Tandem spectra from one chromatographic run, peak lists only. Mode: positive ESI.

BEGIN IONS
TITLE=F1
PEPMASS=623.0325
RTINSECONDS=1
623.0319 999
540.0035 822
477.9842 358
558.0139 243
475.9884 208
393.9626 175
455.9822 151
413.9702 124
415.9651 103
331.9427 86
541.0050 72
351.9496 67
457.9789 66
289.9289 55
125.9626 38
395.9571 37
291.9252 37
END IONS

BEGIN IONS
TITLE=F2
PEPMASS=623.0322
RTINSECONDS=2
623.0317 999
540.0034 873
477.9846 329
558.0143 290
475.9891 183
393.9633 180
455.9814 149
415.9663 115
541.0076 107
413.9700 105
331.9434 84
351.9492 70
289.9305 54
559.0173 43
478.9800 42
457.9810 42
333.9386 41
395.9589 40
END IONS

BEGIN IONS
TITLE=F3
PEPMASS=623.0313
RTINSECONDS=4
623.0319 999
540.0035 792
477.9850 294
558.0150 294
393.9625 192
475.9886 192
455.9825 136
415.9664 114
413.9712 97
541.0068 92
331.9437 84
351.9500 67
289.9289 58
457.9763 57
478.9800 43
559.0189 38
125.9630 34
END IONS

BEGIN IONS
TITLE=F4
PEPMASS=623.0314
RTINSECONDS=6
623.0322 999
540.0033 845
477.9847 289
558.0137 278
475.9901 178
393.9623 176
455.9805 166
415.9655 135
413.9699 131
541.0060 106
331.9418 99
351.9496 70
457.9763 56
269.9212 46
478.9816 46
289.9311 44
395.9595 41
353.9453 38
END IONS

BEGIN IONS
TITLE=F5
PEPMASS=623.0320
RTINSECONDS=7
623.0314 999
540.0044 825
477.9844 326
558.0146 260
475.9869 179
393.9630 179
455.9821 174
541.0070 101
413.9688 100
331.9422 96
415.9655 94
351.9486 61
289.9301 53
457.9793 41
478.9863 41
269.9211 41
329.9485 39
291.9245 38
END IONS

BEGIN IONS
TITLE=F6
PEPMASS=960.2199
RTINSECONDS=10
644.0129 999
341.1971 619
339.1823 483
357.1932 197
340.1872 186
645.0104 150
342.2002 86
343.2103 83
355.1752 43
226.9345 42
337.1693 40
358.2012 37
END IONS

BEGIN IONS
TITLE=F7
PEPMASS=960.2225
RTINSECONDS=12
644.0112 999
339.1816 794
341.1984 634
645.0123 203
340.1864 191
357.1931 125
342.1997 114
622.0326 57
343.2050 48
339.2403 44
646.0182 43
466.0047 39
344.2248 36
END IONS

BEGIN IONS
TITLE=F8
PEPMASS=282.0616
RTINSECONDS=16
238.0685 999
210.0349 446
210.0707 313
182.0376 220
282.0602 215
239.0739 152
211.0730 48
211.0375 41
183.0382 39
END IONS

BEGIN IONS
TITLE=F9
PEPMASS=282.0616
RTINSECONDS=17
238.0687 999
210.0351 450
210.0708 356
182.0362 292
282.0637 243
239.0709 147
211.0738 46
211.0384 39
END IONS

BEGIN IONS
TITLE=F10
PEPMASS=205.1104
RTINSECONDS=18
176.0834 999
177.0882 149
118.0333 107
148.0480 98
146.0338 96
152.9894 73
166.9202 63
143.0479 48
148.9074 42
188.0481 40
184.9363 37
END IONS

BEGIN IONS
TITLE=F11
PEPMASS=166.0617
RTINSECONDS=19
120.0503 999
103.0215 887
121.0546 147
91.0191 116
104.0251 98
93.0357 77
79.0181 71
84.9235 70
150.9978 62
77.0015 52
105.0119 40
95.0143 38
118.0344 36
132.9858 33
END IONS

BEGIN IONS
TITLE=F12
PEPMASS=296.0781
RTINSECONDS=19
296.0782 999
236.0523 328
268.0444 192
268.0815 62
168.0562 60
237.0556 58
200.0485 55
269.0483 42
240.0462 33
180.0580 25
208.0199 21
228.0834 18
254.0652 17
209.0609 16
210.0340 13
226.0306 11
END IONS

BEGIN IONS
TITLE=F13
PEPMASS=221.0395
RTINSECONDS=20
186.0670 999
185.0596 841
108.0364 821
107.0279 184
221.0390 179
201.0814 96
169.0385 59
78.9921 46
187.0664 44
171.0021 43
170.0453 41
80.0124 40
91.0211 39
160.0585 38
159.0555 37
157.0386 34
158.0485 33
END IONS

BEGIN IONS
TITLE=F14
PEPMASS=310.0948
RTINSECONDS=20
238.0686 999
310.0947 443
282.0618 385
210.0348 243
210.0713 149
239.0719 126
182.0374 83
283.0656 55
END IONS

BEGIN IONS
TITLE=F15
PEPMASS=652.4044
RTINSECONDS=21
244.1124 999
169.1069 189
197.1052 134
310.2019 132
213.1402 128
440.2421 123
245.1148 121
185.1422 93
409.2711 68
339.1756 58
199.0901 48
211.1235 46
214.1441 42
201.1014 41
70.0270 39
227.0822 39
428.2528 39
652.3947 36
END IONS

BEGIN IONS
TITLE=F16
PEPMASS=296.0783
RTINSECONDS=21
296.0779 999
236.0522 234
268.0472 184
294.1574 94
276.1450 85
268.0783 77
269.0508 63
84.9238 48
206.0958 47
146.9756 41
266.1254 41
201.0593 39
180.0596 36
237.0562 35
168.0589 33
95.0520 31
240.0490 29
123.0422 29
END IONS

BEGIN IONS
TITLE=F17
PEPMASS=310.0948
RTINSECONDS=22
238.0685 999
282.0615 598
310.0945 498
210.0348 292
210.0709 196
239.0716 144
182.0371 94
283.0656 89
211.0370 43
END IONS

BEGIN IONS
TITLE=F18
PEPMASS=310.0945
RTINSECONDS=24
238.0685 999
282.0615 677
310.0948 537
210.0346 295
210.0711 207
239.0724 105
283.0634 95
182.0374 91
211.0368 46
END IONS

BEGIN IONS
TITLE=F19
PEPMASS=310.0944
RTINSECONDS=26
238.0695 999
155.9852 485
108.0128 477
310.0943 474
289.9987 355
282.0611 334
210.0341 252
235.9621 220
271.0169 218
210.0707 203
115.9966 163
231.9792 143
253.9755 142
271.9859 140
249.9854 138
213.9661 119
92.0145 90
283.0638 90
END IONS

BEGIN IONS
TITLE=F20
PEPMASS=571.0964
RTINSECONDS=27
301.0596 999
292.9997 161
302.0623 151
279.0757 74
303.0580 51
END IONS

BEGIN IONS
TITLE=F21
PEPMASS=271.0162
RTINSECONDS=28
108.0124 999
155.9855 733
92.0150 594
115.9968 129
110.0281 60
109.0163 54
156.9881 47
64.9994 42
93.0179 34
END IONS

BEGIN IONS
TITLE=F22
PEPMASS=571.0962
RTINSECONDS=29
301.0604 999
302.0619 221
293.0005 169
279.0777 101
303.0602 46
124.0572 31
363.0027 31
END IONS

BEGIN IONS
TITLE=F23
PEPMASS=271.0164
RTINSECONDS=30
108.0124 999
155.9853 645
92.0153 572
115.9967 109
110.0281 52
64.9995 49
109.0158 39
157.9808 34
156.9892 33
93.0190 31
END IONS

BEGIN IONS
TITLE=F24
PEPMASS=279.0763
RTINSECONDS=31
124.0572 999
108.0124 615
204.0232 434
155.9857 402
92.0151 300
186.0105 290
213.0932 209
279.0754 100
122.0413 92
95.0262 52
125.0597 49
109.0158 38
110.0275 37
123.0474 36
205.0257 33
END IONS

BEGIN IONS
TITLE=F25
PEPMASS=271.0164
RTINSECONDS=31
108.0126 999
155.9855 702
92.0151 600
115.9965 162
109.0155 62
110.0271 52
93.0196 36
157.9810 35
END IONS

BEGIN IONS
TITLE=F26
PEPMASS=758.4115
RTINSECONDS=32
344.1703 999
588.3052 404
227.0853 320
217.1148 250
589.3026 203
245.1118 147
345.1741 147
199.0883 129
758.4163 110
590.3027 108
326.1646 107
491.2404 90
229.1027 86
169.0733 86
387.2370 85
247.1126 72
427.2043 71
70.0267 53
END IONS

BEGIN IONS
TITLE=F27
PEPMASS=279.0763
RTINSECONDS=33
124.0570 999
108.0123 643
204.0223 524
155.9857 453
186.0110 319
92.0150 317
213.0939 238
279.0749 117
122.0414 93
125.0606 52
107.0281 41
93.0189 36
123.0490 34
110.0275 32
109.0169 31
END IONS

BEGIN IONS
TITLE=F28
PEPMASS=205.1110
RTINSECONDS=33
185.9513 999
108.0121 835
187.9481 644
167.9388 558
169.9373 248
155.9858 236
74.8935 216
92.0149 188
107.0278 125
84.9220 79
80.0115 77
167.9870 75
186.9549 73
139.9864 57
203.0445 56
130.0370 55
149.9727 51
170.9434 51
END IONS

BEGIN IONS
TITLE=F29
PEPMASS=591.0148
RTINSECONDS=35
306.9896 999
308.9866 329
307.9933 126
155.9856 92
285.0058 58
358.9796 41
376.9911 39
325.0017 37
309.9897 31
287.0041 31
END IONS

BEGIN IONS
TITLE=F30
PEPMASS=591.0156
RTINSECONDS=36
306.9895 999
155.9861 518
308.9862 238
358.9748 198
285.0015 153
376.9882 136
287.0035 109
129.9870 102
307.9916 98
340.9681 90
378.9995 71
401.0066 68
156.9894 67
377.9932 59
491.4312 56
322.9521 55
360.9706 54
476.8837 53
END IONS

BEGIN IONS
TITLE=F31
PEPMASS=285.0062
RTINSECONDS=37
108.0123 999
155.9856 707
92.0150 600
129.9875 116
110.0277 64
109.0156 49
64.9997 49
156.9879 41
93.0180 33
END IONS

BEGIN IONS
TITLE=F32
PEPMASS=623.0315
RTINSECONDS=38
623.0308 999
540.0032 905
477.9841 311
558.0146 241
393.9617 181
455.9811 145
475.9890 138
415.9644 119
541.0067 104
413.9693 98
331.9416 86
351.9495 59
289.9303 44
457.9810 43
291.9271 38
END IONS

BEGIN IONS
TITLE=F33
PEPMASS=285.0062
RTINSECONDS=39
108.0124 999
155.9857 697
92.0149 565
129.9871 90
109.0161 72
110.0285 41
65.0009 41
END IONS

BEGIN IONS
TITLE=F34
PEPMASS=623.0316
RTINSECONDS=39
623.0315 999
540.0024 772
477.9848 284
558.0156 208
475.9879 187
393.9631 158
455.9823 132
415.9658 113
413.9699 95
541.0085 90
331.9419 78
289.9298 57
351.9479 55
457.9788 43
290.9136 39
395.9573 35
478.9803 35
END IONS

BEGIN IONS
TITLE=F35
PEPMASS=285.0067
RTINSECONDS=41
108.0123 999
155.9854 749
92.0151 562
129.9868 135
156.9887 82
109.0159 69
110.0271 68
131.9845 53
93.0181 45
END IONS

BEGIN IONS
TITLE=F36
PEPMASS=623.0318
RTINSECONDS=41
623.0311 999
540.0037 880
477.9844 327
558.0150 247
475.9907 191
455.9821 168
393.9623 150
413.9705 125
541.0065 101
415.9668 92
331.9430 76
351.9489 73
457.9751 52
289.9303 50
373.9559 42
478.9780 40
353.9447 39
559.0164 38
END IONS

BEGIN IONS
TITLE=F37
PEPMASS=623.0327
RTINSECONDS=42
623.0311 999
540.0041 812
477.9843 315
558.0151 272
393.9621 179
475.9886 174
455.9820 150
413.9694 132
415.9641 126
331.9424 112
541.0064 102
351.9494 74
289.9293 63
457.9789 53
478.9826 47
287.9336 44
352.9362 41
373.9548 40
END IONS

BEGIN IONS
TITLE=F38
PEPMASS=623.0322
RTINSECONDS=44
623.0308 999
540.0034 836
477.9853 285
558.0156 274
475.9896 162
393.9631 159
455.9816 132
413.9698 117
415.9667 113
331.9409 82
541.0043 82
351.9490 63
289.9291 58
353.9453 57
478.9807 41
373.9545 41
329.9480 39
457.9762 37
END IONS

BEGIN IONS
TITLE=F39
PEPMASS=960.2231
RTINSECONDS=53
644.0129 999
341.1967 929
339.1837 713
357.1963 307
340.1878 217
342.2030 149
645.0172 114
368.1048 57
646.0082 45
END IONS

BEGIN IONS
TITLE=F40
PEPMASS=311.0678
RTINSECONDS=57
156.0510 999
155.9855 365
108.0124 319
311.0693 189
245.0857 165
92.0155 124
173.0359 85
157.0536 79
218.0021 73
154.0353 70
230.0605 65
127.0200 60
155.0439 57
141.0273 31
END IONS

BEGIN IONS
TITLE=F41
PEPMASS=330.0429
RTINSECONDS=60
311.0682 999
156.0516 922
155.9850 636
108.0128 619
230.0273 219
154.0347 196
93.0229 195
245.0844 186
330.0440 169
170.0299 134
92.0159 128
312.0724 128
313.0722 110
214.0677 108
218.0038 107
212.0131 92
248.0402 90
194.0050 86
END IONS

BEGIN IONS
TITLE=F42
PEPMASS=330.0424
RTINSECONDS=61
156.0517 999
155.9859 719
311.0668 656
108.0130 550
161.0716 343
119.0544 231
330.0418 220
195.0936 161
159.0926 156
175.0500 156
224.9602 156
185.0740 149
230.0247 141
245.0956 141
92.0160 139
137.0661 134
218.0056 134
284.0365 134
END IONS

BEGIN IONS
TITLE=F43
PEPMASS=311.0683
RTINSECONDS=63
156.0509 999
108.0123 377
155.9858 373
92.0150 172
311.0683 160
245.0860 123
154.0354 94
218.0037 85
173.0347 79
155.0430 61
157.0539 59
230.0617 48
141.0264 40
127.0204 35
END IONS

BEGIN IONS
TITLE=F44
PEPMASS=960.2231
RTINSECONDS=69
644.0120 999
339.1820 570
341.1971 386
645.0104 203
340.0684 146
342.2004 129
357.1881 78
343.2095 74
340.1791 70
358.1953 48
355.1817 36
622.0239 34
END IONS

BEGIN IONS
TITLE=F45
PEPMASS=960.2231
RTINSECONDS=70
644.0099 999
339.1835 725
341.1970 582
645.0136 229
340.1864 148
357.1965 90
343.2121 73
340.0635 66
643.9392 47
342.2061 39
337.1658 36
622.0345 36
90.9407 33
341.0711 33
END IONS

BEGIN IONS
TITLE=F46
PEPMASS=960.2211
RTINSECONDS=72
644.0087 999
339.1825 597
341.1970 567
340.1869 239
340.0713 143
357.1957 101
342.2015 80
343.2082 59
337.1659 51
325.2114 47
358.2004 47
371.2135 44
645.0161 43
299.2973 38
END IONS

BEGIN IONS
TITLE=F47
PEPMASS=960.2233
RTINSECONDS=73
644.0104 999
339.1812 723
341.1967 441
342.2003 202
340.1892 165
357.1923 162
340.0697 118
645.0139 101
360.2148 49
343.2081 40
598.7520 40
646.0140 39
345.1927 36
END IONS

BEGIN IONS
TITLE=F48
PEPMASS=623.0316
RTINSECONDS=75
623.0315 999
540.0031 926
477.9836 331
558.0146 286
475.9903 220
393.9624 178
455.9807 147
415.9650 130
331.9422 106
413.9711 103
541.0046 99
289.9298 64
457.9790 55
351.9496 51
353.9459 43
269.9202 42
373.9554 41
END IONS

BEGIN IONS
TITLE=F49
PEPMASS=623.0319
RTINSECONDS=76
623.0311 999
540.0033 811
477.9848 301
558.0148 289
393.9613 191
475.9871 178
455.9809 166
415.9661 123
413.9690 109
541.0067 101
331.9439 85
289.9299 80
351.9517 71
353.9435 49
559.0159 47
457.9762 41
290.9154 38
311.9349 37
END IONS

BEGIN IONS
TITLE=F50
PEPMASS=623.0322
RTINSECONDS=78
623.0318 999
540.0045 916
477.9860 312
558.0139 268
393.9627 183
475.9901 172
455.9811 158
413.9700 117
415.9656 112
331.9421 106
541.0065 103
351.9496 72
289.9288 64
457.9775 52
478.9793 46
373.9572 40
125.9625 39
269.9212 38
END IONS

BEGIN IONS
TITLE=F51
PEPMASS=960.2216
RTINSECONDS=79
644.0124 999
339.1819 588
341.2002 505
645.0159 133
340.1819 85
342.2020 71
343.2071 68
336.0671 49
357.1921 40
355.1750 30
END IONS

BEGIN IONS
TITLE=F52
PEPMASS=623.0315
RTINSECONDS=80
623.0321 999
540.0040 833
477.9852 353
558.0143 289
393.9623 238
455.9819 184
475.9903 176
331.9420 114
413.9694 113
415.9661 105
541.0067 89
457.9795 83
351.9493 56
289.9290 56
287.9332 42
353.9467 38
559.0177 38
269.9204 36
END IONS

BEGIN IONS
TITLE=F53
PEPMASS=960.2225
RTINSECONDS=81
644.0119 999
339.1809 627
341.1979 446
340.1878 132
645.0172 129
336.0737 121
342.2029 109
343.2101 79
357.1936 71
END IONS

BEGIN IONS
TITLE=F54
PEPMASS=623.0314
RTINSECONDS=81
623.0307 999
540.0035 848
477.9839 316
558.0144 229
475.9877 204
393.9621 189
455.9820 151
331.9422 122
413.9697 116
415.9643 112
541.0066 101
351.9487 83
289.9302 54
353.9449 50
287.9328 45
269.9211 43
457.9790 38
395.9594 36
END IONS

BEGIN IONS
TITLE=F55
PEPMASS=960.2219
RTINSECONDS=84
644.0095 999
339.1816 773
341.1958 483
342.2026 217
645.0131 174
357.1980 131
340.1852 124
343.2158 87
646.0153 52
622.0292 45
724.7905 35
539.0369 33
END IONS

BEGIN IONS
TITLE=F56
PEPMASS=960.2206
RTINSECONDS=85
644.0108 999
341.1974 823
339.1832 724
645.0200 279
342.2040 226
340.1831 220
336.0732 155
357.1957 124
518.2748 49
343.2129 45
90.9415 41
341.1581 41
358.1904 40
END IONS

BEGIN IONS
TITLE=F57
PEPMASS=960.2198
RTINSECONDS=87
644.0129 999
339.1818 639
341.1985 421
340.1834 187
357.1925 167
645.0128 147
342.2066 112
343.2137 90
336.0749 46
338.0521 39
621.8277 34
646.0198 34
358.1986 32
345.2263 31
END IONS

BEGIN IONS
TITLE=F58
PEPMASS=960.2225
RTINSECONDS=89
644.0103 999
339.1821 553
341.1974 503
342.2031 195
645.0137 161
340.1902 156
357.1960 91
336.0751 82
343.2135 73
325.1982 63
358.2016 50
337.0759 34
END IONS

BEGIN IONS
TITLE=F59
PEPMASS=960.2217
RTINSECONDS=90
644.0127 999
341.1969 630
339.1834 521
645.0196 204
340.1844 169
357.1934 158
342.2007 110
343.2126 54
622.0228 49
226.9317 43
646.0244 38
END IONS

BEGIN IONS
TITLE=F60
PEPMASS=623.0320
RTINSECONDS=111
623.0318 999
540.0031 818
477.9847 304
558.0145 303
475.9887 193
393.9629 184
455.9803 181
413.9703 118
331.9423 104
541.0057 99
415.9658 81
351.9493 75
289.9289 52
457.9787 51
478.9858 37
END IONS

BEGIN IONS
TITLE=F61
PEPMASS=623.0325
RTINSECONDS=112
623.0327 999
540.0027 807
477.9845 289
558.0158 258
475.9896 176
393.9648 167
455.9816 158
541.0046 116
415.9657 114
331.9420 108
413.9680 101
351.9501 88
289.9298 53
457.9786 47
353.9444 42
290.9127 42
395.9612 40
478.9809 37
END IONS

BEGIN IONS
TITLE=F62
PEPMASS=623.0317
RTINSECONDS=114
623.0321 999
540.0037 803
477.9846 308
558.0150 277
475.9892 186
393.9624 176
455.9825 153
415.9654 118
413.9694 104
331.9430 89
541.0064 81
351.9515 76
457.9779 49
289.9290 47
373.9553 43
269.9216 41
353.9457 39
287.9313 37
END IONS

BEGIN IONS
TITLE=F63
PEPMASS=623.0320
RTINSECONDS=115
623.0319 999
540.0037 893
477.9844 308
558.0156 266
475.9877 224
455.9826 205
393.9617 204
413.9684 131
415.9669 124
541.0054 119
331.9423 106
351.9499 85
457.9750 62
289.9279 56
333.9379 41
287.9339 40
291.9254 39
478.9859 35
END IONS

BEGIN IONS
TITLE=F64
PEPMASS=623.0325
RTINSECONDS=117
623.0319 999
540.0034 886
477.9848 366
558.0165 284
393.9622 224
475.9877 203
455.9824 165
413.9691 134
415.9651 123
331.9429 105
541.0072 99
351.9507 96
289.9301 59
457.9774 55
291.9254 42
559.0213 42
395.9587 40
329.9487 39
END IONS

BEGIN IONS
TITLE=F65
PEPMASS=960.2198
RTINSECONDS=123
644.0145 999
341.1980 507
339.1825 473
343.2164 119
340.1844 112
645.0136 94
342.2029 90
357.1971 72
646.0287 32
END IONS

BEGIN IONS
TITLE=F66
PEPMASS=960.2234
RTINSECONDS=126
644.0123 999
339.1805 685
341.1954 505
645.0135 179
340.1855 123
342.2035 112
357.1912 91
343.2107 47
762.8019 32
798.6791 32
END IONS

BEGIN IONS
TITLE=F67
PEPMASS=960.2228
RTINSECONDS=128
644.0113 999
339.1829 605
341.1969 373
342.2035 136
645.0087 109
357.1915 76
340.1901 72
336.0757 54
358.1953 42
344.2140 41
343.2145 37
646.0129 37
574.4357 32
345.2352 31
768.1113 31
END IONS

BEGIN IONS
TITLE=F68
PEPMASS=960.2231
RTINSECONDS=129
644.0100 999
339.1823 598
341.1982 444
340.1842 144
645.0092 134
343.2124 102
357.1945 58
342.1985 55
359.2038 51
358.1995 39
337.1659 35
END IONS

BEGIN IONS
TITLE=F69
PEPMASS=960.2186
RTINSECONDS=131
644.0116 999
339.1822 676
341.1978 492
340.1862 219
357.1909 212
645.0056 102
343.2052 97
342.1994 93
645.9998 46
327.2181 41
END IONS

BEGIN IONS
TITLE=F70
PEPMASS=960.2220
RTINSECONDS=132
644.0121 999
339.1823 673
341.1949 428
343.2166 124
357.1910 123
645.0176 112
342.2035 112
340.1830 108
327.2007 49
301.1985 39
560.7708 39
622.0054 38
851.2039 37
796.6297 37
END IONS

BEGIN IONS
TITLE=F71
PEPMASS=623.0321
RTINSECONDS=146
623.0327 999
540.0043 791
477.9855 299
558.0132 224
475.9900 183
393.9628 149
455.9828 142
415.9662 114
413.9708 111
541.0083 97
351.9505 74
331.9422 72
289.9283 61
457.9785 57
373.9555 41
269.9215 38
287.9330 36
END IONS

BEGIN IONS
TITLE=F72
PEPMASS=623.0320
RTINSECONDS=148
623.0317 999
540.0038 894
477.9854 365
558.0145 305
393.9625 218
475.9888 202
455.9817 191
415.9638 132
331.9429 119
413.9702 118
541.0060 105
351.9499 82
457.9754 59
289.9292 55
290.9124 54
395.9574 47
125.9619 45
353.9443 44
END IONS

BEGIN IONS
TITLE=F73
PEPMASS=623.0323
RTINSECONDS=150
623.0327 999
540.0032 778
477.9842 298
558.0151 270
475.9895 179
393.9621 176
455.9829 147
413.9681 101
415.9648 99
331.9418 93
541.0046 89
289.9283 71
351.9498 64
457.9770 54
353.9456 42
478.9874 39
291.9257 38
373.9557 38
END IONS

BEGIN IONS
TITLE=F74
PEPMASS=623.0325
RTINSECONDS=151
623.0316 999
540.0039 809
477.9849 321
558.0160 255
455.9837 195
475.9893 172
393.9628 168
413.9703 139
415.9672 110
541.0079 96
331.9441 95
351.9508 67
269.9206 55
457.9767 52
353.9449 48
289.9295 39
373.9576 38
395.9582 38
END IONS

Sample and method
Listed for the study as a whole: Sarcophyton glaucum, Sarcophyton trocheliophorum
Mass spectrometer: maXis
Study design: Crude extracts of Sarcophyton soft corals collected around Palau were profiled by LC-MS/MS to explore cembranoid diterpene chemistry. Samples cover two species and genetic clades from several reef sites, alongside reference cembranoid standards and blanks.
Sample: method: C18 reverse phase, ESI positive, maXis
Study: Sarcophyton coral samples from Palau
